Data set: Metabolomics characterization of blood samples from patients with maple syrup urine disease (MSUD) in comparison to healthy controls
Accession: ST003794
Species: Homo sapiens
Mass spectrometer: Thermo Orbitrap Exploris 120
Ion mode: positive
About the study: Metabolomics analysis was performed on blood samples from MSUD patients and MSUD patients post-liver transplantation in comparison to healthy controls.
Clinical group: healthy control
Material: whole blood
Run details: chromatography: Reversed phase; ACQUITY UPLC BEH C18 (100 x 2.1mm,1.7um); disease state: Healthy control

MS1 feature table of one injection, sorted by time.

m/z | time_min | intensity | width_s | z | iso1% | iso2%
91.0084 | 3.65 | 4.6e5 | 1 | - | - | -
273.9169 | 3.65 | 4.4e5 | 2 | - | - | -
90.0085 | 3.65 | 4.4e5 | 2 | - | - | -
143.9810 | 3.65 | 4.3e5 | 2 | - | - | -
180.9898 | 3.65 | 4.3e5 | 2 | - | - | -
145.9544 | 3.65 | 3.6e5 | 2 | - | - | -
88.5092 | 3.65 | 3.6e5 | 3 | - | - | -
78.9990 | 3.65 | 3.6e5 | 1 | - | - | -
282.9104 | 3.65 | 3.3e5 | 5 | - | - | -
92.5035 | 3.65 | 3.1e5 | 3 | - | - | -
400.7643 | 3.65 | 3.0e5 | 1 | - | - | -
163.9905 | 3.65 | 2.9e5 | 2 | - | - | -
314.9434 | 3.65 | 2.7e5 | 1 | - | - | -
99.0124 | 3.65 | 2.5e5 | 3 | - | - | -
184.4854 | 3.65 | 2.3e5 | 2 | - | - | -
187.9812 | 3.65 | 2.3e5 | 1 | - | - | -
211.0105 | 3.65 | 2.2e5 | 2 | - | - | -
371.2645 | 3.65 | 1.8e5 | 1 | - | - | -
158.9861 | 3.65 | 1.3e6 | 2 | - | - | -
184.0015 | 3.65 | 1.3e6 | 2 | - | - | -
89.0084 | 3.65 | 1.2e6 | 3 | - | - | -
130.5218 | 3.65 | 1.1e6 | 4 | - | - | -
97.5146 | 3.65 | 9.6e5 | 2 | - | - | -
714.8102 | 3.65 | 9.1e5 | 2 | - | - | -
117.9597 | 3.65 | 7.6e5 | 2 | - | - | -
130.5334 | 3.65 | 7.3e5 | 3 | - | - | -
123.0489 | 3.65 | 6.8e5 | 2 | - | - | -
133.5301 | 3.65 | 6.5e5 | 2 | - | - | -
108.5178 | 3.65 | 6.4e5 | 2 | - | - | -
119.5280 | 3.65 | 5.8e5 | 2 | - | - | -
398.7617 | 3.65 | 5.7e5 | 1 | 2 | 41 | -
102.5327 | 3.65 | 5.5e5 | 3 | - | - | -
131.9744 | 3.65 | 4.9e5 | 3 | - | - | -
952.9674 | 3.65 | 4.5e5 | 2 | - | - | -
110.5189 | 3.65 | 3.9e5 | 2 | - | - | -
228.0075 | 3.65 | 3.8e5 | 2 | - | - | -
113.5185 | 3.65 | 3.8e5 | 2 | - | - | -
284.9108 | 3.65 | 3.3e5 | 3 | - | - | -
255.9441 | 3.65 | 3.3e5 | 2 | - | - | -
69.9937 | 3.65 | 3.3e5 | 2 | - | - | -
152.9949 | 3.65 | 3.2e5 | 2 | - | - | -
757.2517 | 3.65 | 3.2e5 | 2 | - | - | -
303.1472 | 3.65 | 3.2e5 | 2 | - | - | -
120.5257 | 3.65 | 3.1e5 | 2 | - | - | -
101.0119 | 3.65 | 3.0e5 | 2 | - | - | -
841.4476 | 3.65 | 3.0e5 | 4 | - | - | -
163.9650 | 3.65 | 3.0e5 | 2 | - | - | -
121.0233 | 3.65 | 2.8e5 | 2 | - | - | -
721.1935 | 3.65 | 2.8e5 | 3 | - | - | -
103.0322 | 3.65 | 2.4e5 | 2 | - | - | -
101.0104 | 3.65 | 2.3e5 | 2 | - | - | -
68.9935 | 3.65 | 2.3e5 | 2 | - | - | -
281.6625 | 3.65 | 2.2e5 | 2 | - | - | -
882.4672 | 3.65 | 2.2e5 | 2 | - | - | -
138.9954 | 3.65 | 2.1e5 | 1 | - | - | -
174.9567 | 3.65 | 1.7e5 | 5 | - | - | -
119.0138 | 3.66 | 1.3e6 | 4 | - | - | -
91.0276 | 3.66 | 1.1e6 | 3 | - | - | -
195.9934 | 3.66 | 1.0e6 | 4 | - | - | -
181.9882 | 3.66 | 9.3e5 | 2 | - | - | -
104.0305 | 3.66 | 8.9e5 | 2 | - | - | -
110.5418 | 3.66 | 8.9e5 | 3 | - | - | -
70.0126 | 3.66 | 7.8e5 | 4 | - | - | -
139.0180 | 3.66 | 6.1e5 | 3 | - | - | -
120.0257 | 3.66 | 6.0e5 | 2 | - | - | -
952.4105 | 3.66 | 5.7e5 | 2 | - | - | -
79.0178 | 3.66 | 5.5e5 | 3 | - | - | -
140.9618 | 3.66 | 4.2e5 | 2 | - | - | -
688.5947 | 3.66 | 4.0e5 | 2 | - | - | -
178.9907 | 3.66 | 3.8e5 | 5 | - | - | -
779.9752 | 3.66 | 3.2e5 | 2 | - | - | -
721.3844 | 3.66 | 3.1e5 | 2 | - | - | -
715.0614 | 3.66 | 3.1e5 | 6 | - | - | -
77.9988 | 3.66 | 2.8e5 | 2 | - | - | -
92.5224 | 3.66 | 2.7e5 | 2 | - | - | -
857.8720 | 3.66 | 2.6e5 | 11 | - | - | -
208.0393 | 3.66 | 2.5e5 | 2 | - | - | -
131.0549 | 3.66 | 2.2e5 | 2 | - | - | -
103.0505 | 3.66 | 2.0e5 | 9 | - | - | -
91.0245 | 3.66 | 1.5e5 | 2 | - | - | -
112.9669 | 3.66 | 5.3e5 | 3 | - | - | -
797.3187 | 3.66 | 4.0e5 | 2 | - | - | -
108.0231 | 3.66 | 3.5e5 | 3 | - | - | -
659.8250 | 3.66 | 3.5e5 | 3 | - | - | -
133.9747 | 3.66 | 2.6e5 | 2 | - | - | -
797.1625 | 3.66 | 2.4e5 | 3 | - | - | -
659.9795 | 3.67 | 5.8e5 | 2 | - | - | -
153.9934 | 3.67 | 5.2e5 | 2 | - | - | -
307.0832 | 3.67 | 3.6e5 | 8 | - | - | -
721.2426 | 3.67 | 3.5e5 | 2 | - | - | -
757.3029 | 3.67 | 3.5e5 | 2 | - | - | -
890.8255 | 3.67 | 2.6e5 | 2 | - | - | -
190.9791 | 3.67 | 2.6e5 | 4 | - | - | -
266.9380 | 3.67 | 2.4e5 | 5 | - | - | -
757.1529 | 3.67 | 1.9e5 | 2 | - | - | -
119.5139 | 3.67 | 1.7e5 | 3 | - | - | -
171.9848 | 3.67 | 1.4e5 | 3 | - | - | -
125.5296 | 3.67 | 2.7e5 | 6 | - | - | -
115.0157 | 3.67 | 2.0e5 | 4 | - | - | -
155.9933 | 3.67 | 1.9e5 | 2 | - | - | -
858.1735 | 3.67 | 1.7e5 | 2 | - | - | -
841.1682 | 3.68 | 2.6e5 | 2 | - | - | -
93.5040 | 3.68 | 1.7e5 | 3 | - | - | -
181.9959 | 3.68 | 1.6e5 | 5 | - | - | -
125.9643 | 3.68 | 1.8e5 | 5 | - | - | -
168.9987 | 3.68 | 1.4e5 | 4 | - | - | -
126.9721 | 3.69 | 6.9e5 | 7 | - | - | -
137.0375 | 3.69 | 1.3e5 | 4 | - | - | -
167.9985 | 3.69 | 1.2e6 | 6 | - | - | -
116.5243 | 3.69 | 7.9e5 | 5 | - | - | -
149.9880 | 3.69 | 2.9e5 | 5 | - | - | -
105.0164 | 3.69 | 2.2e5 | 6 | - | - | -
658.7435 | 3.69 | 2.0e5 | 2 | - | - | -
90.0085 | 3.69 | 1.7e5 | 5 | - | - | -
797.0019 | 3.69 | 1.6e5 | 3 | - | - | -
841.2814 | 3.69 | 1.5e5 | 2 | - | - | -
150.9958 | 3.69 | 1.4e5 | 5 | - | - | -
173.0301 | 3.69 | 2.7e5 | 14 | - | - | -
166.9908 | 3.69 | 1.3e5 | 4 | - | - | -
349.0176 | 3.70 | 1.5e5 | 30 | - | - | -
114.0216 | 3.70 | 1.1e5 | 6 | - | - | -
659.6708 | 3.70 | 4.2e5 | 2 | - | - | -
953.1902 | 3.70 | 1.1e5 | 4 | - | - | -
797.2127 | 3.70 | 1.0e5 | 2 | - | - | -
101.0115 | 3.70 | 1.0e5 | 3 | - | - | -
307.5850 | 3.70 | 9.6e4 | 6 | - | - | -
426.2181 | 3.71 | 1.1e5 | 4 | - | - | -
138.4801 | 3.71 | 2.1e5 | 9 | - | - | -
840.3627 | 3.71 | 9.7e4 | 2 | - | - | -
349.0543 | 3.72 | 1.5e5 | 15 | - | - | -
933.0588 | 3.72 | 1.3e5 | 2 | - | - | -
794.5449 | 3.72 | 1.0e5 | 2 | - | - | -
714.3088 | 3.73 | 1.5e5 | 3 | - | - | -
99.0138 | 3.74 | 2.7e5 | 1 | - | - | -
199.0294 | 3.74 | 1.7e5 | 11 | - | - | -
158.0029 | 3.74 | 7.1e5 | 16 | - | - | -
175.0124 | 3.75 | 2.7e5 | 12 | - | - | -
794.3200 | 3.75 | 1.3e5 | 2 | - | - | -
112.0207 | 3.76 | 2.1e5 | 11 | - | - | -
932.9426 | 3.76 | 1.4e5 | 5 | - | - | -
757.3531 | 3.76 | 1.3e5 | 3 | - | - | -
342.0150 | 3.77 | 2.2e5 | 10 | - | - | -
381.9861 | 3.77 | 1.4e5 | 6 | - | - | -
172.9563 | 3.77 | 2.1e5 | 6 | - | - | -
780.1570 | 3.77 | 1.5e5 | 7 | - | - | -
857.9716 | 3.78 | 2.0e5 | 4 | - | - | -
705.1393 | 3.78 | 1.5e5 | 5 | - | - | -
710.0557 | 3.78 | 1.2e5 | 3 | - | - | -
659.5938 | 3.78 | 3.2e5 | 1 | - | - | -
112.5197 | 3.78 | 3.0e5 | 3 | - | - | -
714.3925 | 3.78 | 2.8e5 | 4 | - | - | -
201.9757 | 3.79 | 1.5e5 | 3 | - | - | -
715.2279 | 3.79 | 1.1e5 | 3 | - | - | -
714.4761 | 3.79 | 5.8e5 | 8 | - | - | -
367.9913 | 3.79 | 3.5e5 | 26 | - | - | -
176.0134 | 3.79 | 2.1e5 | 20 | - | - | -
302.0196 | 3.79 | 1.7e5 | 21 | - | - | -
769.0611 | 3.79 | 1.2e5 | 3 | - | - | -
857.7713 | 3.80 | 3.9e5 | 10 | - | - | -
185.9834 | 3.80 | 3.2e5 | 15 | - | - | -
660.1337 | 3.80 | 1.8e5 | 14 | - | - | -
660.2879 | 3.80 | 1.2e5 | 4 | - | - | -
932.8821 | 3.80 | 1.2e5 | 6 | - | - | -
881.2228 | 3.80 | 9.8e4 | 5 | - | - | -
777.9719 | 3.80 | 9.5e4 | 5 | - | - | -
779.6104 | 3.80 | 1.2e6 | 16 | - | - | -
660.0568 | 3.80 | 2.9e5 | 5 | - | - | -
99.0139 | 3.80 | 2.4e5 | 4 | - | - | -
659.5168 | 3.80 | 1.8e5 | 3 | - | - | -
705.3070 | 3.80 | 1.3e5 | 4 | - | - | -
857.2701 | 3.81 | 7.8e5 | 10 | - | - | -
857.1701 | 3.81 | 5.0e5 | 9 | - | - | -
953.0789 | 3.81 | 2.3e5 | 3 | - | - | -
953.1902 | 3.81 | 1.1e5 | 8 | - | - | -
714.3090 | 3.81 | 1.1e5 | 2 | - | - | -
933.2363 | 3.81 | 1.2e5 | 2 | - | - | -
714.6433 | 3.82 | 1.1e6 | 11 | - | - | -
659.8254 | 3.82 | 5.6e5 | 6 | - | - | -
157.9885 | 3.82 | 4.4e5 | 14 | - | - | -
779.9747 | 3.82 | 3.5e5 | 10 | - | - | -
881.2782 | 3.82 | 1.1e5 | 4 | - | - | -
932.8234 | 3.82 | 1.3e5 | 3 | - | - | -
780.2481 | 3.82 | 1.0e5 | 6 | - | - | -
714.8937 | 3.83 | 6.9e5 | 10 | - | - | -
347.0128 | 3.83 | 4.1e5 | 22 | - | - | -
659.5939 | 3.83 | 2.7e5 | 6 | - | - | -
779.3370 | 3.83 | 6.0e5 | 10 | - | - | -
779.8836 | 3.83 | 5.7e5 | 10 | - | - | -
91.0060 | 3.83 | 3.5e5 | 12 | - | - | -
112.5198 | 3.83 | 2.8e5 | 6 | - | - | -
116.9621 | 3.83 | 1.7e5 | 16 | - | - | -
933.1193 | 3.83 | 1.2e5 | 3 | - | - | -
714.7268 | 3.83 | 1.1e6 | 12 | - | - | -
659.9025 | 3.83 | 4.5e5 | 9 | - | - | -
83.0605 | 3.83 | 2.0e5 | 20 | - | - | -
301.9760 | 3.83 | 1.3e5 | 12 | - | - | -
779.5193 | 3.84 | 1.2e6 | 13 | - | - | -
952.7449 | 3.84 | 5.0e5 | 7 | - | - | -
714.9771 | 3.84 | 4.9e5 | 10 | - | - | -
857.0698 | 3.84 | 2.4e5 | 9 | 1 | 59 | -
99.0139 | 3.84 | 2.3e5 | 4 | - | - | -
769.1513 | 3.84 | 1.3e5 | 1 | - | - | -
660.2104 | 3.84 | 1.3e5 | 6 | - | - | -
779.4283 | 3.84 | 9.4e5 | 11 | - | - | -
714.5598 | 3.84 | 9.3e5 | 13 | - | - | -
952.8562 | 3.84 | 4.5e5 | 11 | - | - | -
952.2995 | 3.84 | 3.1e5 | 9 | 3 | 211 | -
659.7482 | 3.85 | 4.3e5 | 13 | - | - | -
780.0656 | 3.85 | 2.3e5 | 4 | - | - | -
350.9325 | 3.85 | 1.0e5 | 11 | - | - | -
881.1676 | 3.85 | 9.6e4 | 4 | - | - | -
301.4741 | 3.85 | 8.5e5 | 21 | - | - | -
321.9874 | 3.85 | 6.4e5 | 16 | - | - | -
952.1876 | 3.85 | 1.9e5 | 3 | - | - | -
769.2429 | 3.85 | 1.2e5 | 4 | - | - | -
779.1544 | 3.85 | 1.0e5 | 6 | - | - | -
857.3704 | 3.86 | 9.1e5 | 13 | - | - | -
779.7925 | 3.86 | 7.9e5 | 16 | - | - | -
857.5711 | 3.86 | 7.5e5 | 16 | - | - | -
952.5222 | 3.86 | 6.6e5 | 10 | - | - | -
659.9795 | 3.86 | 4.3e5 | 8 | - | - | -
933.0599 | 3.86 | 1.4e5 | 5 | - | - | -
779.2462 | 3.86 | 2.7e5 | 7 | - | - | -
342.5006 | 3.86 | 1.0e5 | 8 | - | - | -
344.0140 | 3.87 | 2.6e5 | 24 | - | - | -
145.0353 | 3.87 | 1.7e5 | 48 | - | - | -
933.0013 | 3.87 | 1.3e5 | 3 | - | - | -
169.9773 | 3.87 | 1.6e5 | 21 | - | - | -
488.9991 | 3.88 | 1.3e5 | 23 | - | - | -
607.9237 | 3.88 | 1.1e5 | 26 | - | - | -
322.4892 | 3.89 | 1.2e5 | 13 | - | - | -
137.9876 | 3.89 | 1.1e5 | 16 | - | - | -
343.4503 | 3.90 | 9.5e4 | 21 | - | - | -
99.0139 | 3.92 | 1.5e5 | 1 | - | - | -
217.9984 | 3.93 | 9.6e4 | 18 | - | - | -
199.9879 | 3.93 | 8.1e5 | 26 | - | - | -
99.0139 | 3.93 | 1.4e5 | 5 | - | - | -
236.9302 | 3.94 | 1.4e6 | 6 | 1 | 4 | -
227.9828 | 3.94 | 1.2e5 | 21 | - | - | -
89.5069 | 3.97 | 1.1e6 | 16 | - | - | -
257.4434 | 3.97 | 2.3e5 | 14 | - | - | -
245.9355 | 3.97 | 1.5e5 | 19 | - | - | -
261.4910 | 4.00 | 3.0e5 | 21 | - | - | -
171.9930 | 4.02 | 5.7e5 | 35 | - | - | -
345.8937 | 4.04 | 1.1e5 | 25 | - | - | -
99.0139 | 4.05 | 1.2e5 | 3 | - | - | -
91.0277 | 4.06 | 3.1e5 | 11 | - | - | -
83.0376 | 4.09 | 1.5e5 | 4 | - | - | -
99.0139 | 4.11 | 1.0e5 | 6 | - | - | -
81.5207 | 4.12 | 1.5e6 | 4 | - | - | -
289.9661 | 4.12 | 1.9e5 | 48 | - | - | -
81.5207 | 4.19 | 1.4e6 | 2 | - | - | -
91.0277 | 4.22 | 3.1e5 | 38 | - | - | -
81.5207 | 4.23 | 1.4e6 | 1 | - | - | -
81.5207 | 4.27 | 1.3e6 | 1 | - | - | -
82.5372 | 4.28 | 1.4e6 | 1 | - | - | -
81.5207 | 4.28 | 1.3e6 | 2 | - | - | -
82.5372 | 4.30 | 1.4e6 | 2 | - | - | -
81.5207 | 4.34 | 1.2e6 | 3 | - | - | -
98.5122 | 4.36 | 1.4e6 | 9 | - | - | -
82.5372 | 4.40 | 1.4e6 | 6 | - | - | -
81.5207 | 4.40 | 1.2e6 | 8 | - | - | -
82.5372 | 4.44 | 1.4e6 | 6 | - | - | -
202.0777 | 4.46 | 1.5e6 | 3 | - | - | -
79.0179 | 4.47 | 1.4e6 | 19 | - | - | -
81.5207 | 4.52 | 1.1e6 | 4 | - | - | -
102.0341 | 4.52 | 6.0e5 | 13 | - | - | -
70.0126 | 4.54 | 7.1e5 | 25 | - | - | -
81.5207 | 4.63 | 1.1e6 | 2 | - | - | -
82.5372 | 4.64 | 1.3e6 | 15 | - | - | -
81.5207 | 4.66 | 1.0e6 | 10 | - | - | -
118.0864 | 4.68 | 5.5e5 | 24 | - | - | -
70.0126 | 4.77 | 8.3e5 | 12 | - | - | -
99.5125 | 4.84 | 1.5e6 | 3 | - | - | -
70.0126 | 4.88 | 8.8e5 | 3 | - | - | -
81.5207 | 4.89 | 9.0e5 | 11 | - | - | -
87.0806 | 4.91 | 5.6e5 | 2 | - | - | -
70.0126 | 4.92 | 8.5e5 | 2 | - | - | -
